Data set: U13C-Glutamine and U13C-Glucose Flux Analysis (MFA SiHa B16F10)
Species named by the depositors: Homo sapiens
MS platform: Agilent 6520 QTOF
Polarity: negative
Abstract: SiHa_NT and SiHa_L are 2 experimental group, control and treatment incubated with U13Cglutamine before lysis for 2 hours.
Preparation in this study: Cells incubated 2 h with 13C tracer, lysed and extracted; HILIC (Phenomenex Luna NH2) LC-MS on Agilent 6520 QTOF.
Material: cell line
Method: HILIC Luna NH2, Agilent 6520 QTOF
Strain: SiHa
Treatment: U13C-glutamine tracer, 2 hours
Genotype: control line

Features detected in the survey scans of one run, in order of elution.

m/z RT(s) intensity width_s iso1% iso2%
654.536 148 1.2e3 19 - -
702.593 149 1.6e3 18 - -
682.579 149 1.4e3 20 - -
152.931 149 1.4e3 25 - -
143.036 149 1.0e3 12 - -
703.585 149 9.6e2 12 - -
389.306 150 2.5e3 18 42 -
477.352 150 1.7e3 14 - -
345.282 150 1.4e3 19 - -
149.003 150 1.3e3 7 - -
256.236 150 9.0e2 16 - -
705.558 150 8.9e2 14 - -
203.053 151 2.7e3 49 - -
677.548 151 2.2e3 16 53 85
715.598 151 1.0e3 15 - -
282.250 151 1.0e3 8 - -
408.158 151 9.5e2 7 - -
433.135 151 9.1e2 10 - -
701.591 152 3.2e3 14 - -
551.344 152 2.9e3 10 - -
656.548 152 2.0e3 18 49 -
401.326 152 2.0e3 14 38 -
336.326 152 1.9e3 13 28 -
653.533 152 1.8e3 22 - -
359.120 152 1.6e3 14 - -
367.239 152 1.1e3 10 - -
213.079 152 1.1e3 8 - -
224.030 152 9.0e2 13 - -
421.144 152 9.0e2 6 - -
1001.919 153 2.2e3 259 - -
479.175 153 1.9e3 18 - -
533.393 153 1.5e3 14 - -
617.480 153 1.5e3 13 59 27
553.342 153 1.4e3 10 - -
171.137 153 1.4e3 18 - -
143.107 153 1.4e3 87 - -
442.136 153 1.2e3 33 - -
297.051 153 1.2e3 10 - -
958.973 153 1.2e3 29 - -
478.350 153 9.8e2 7 - -
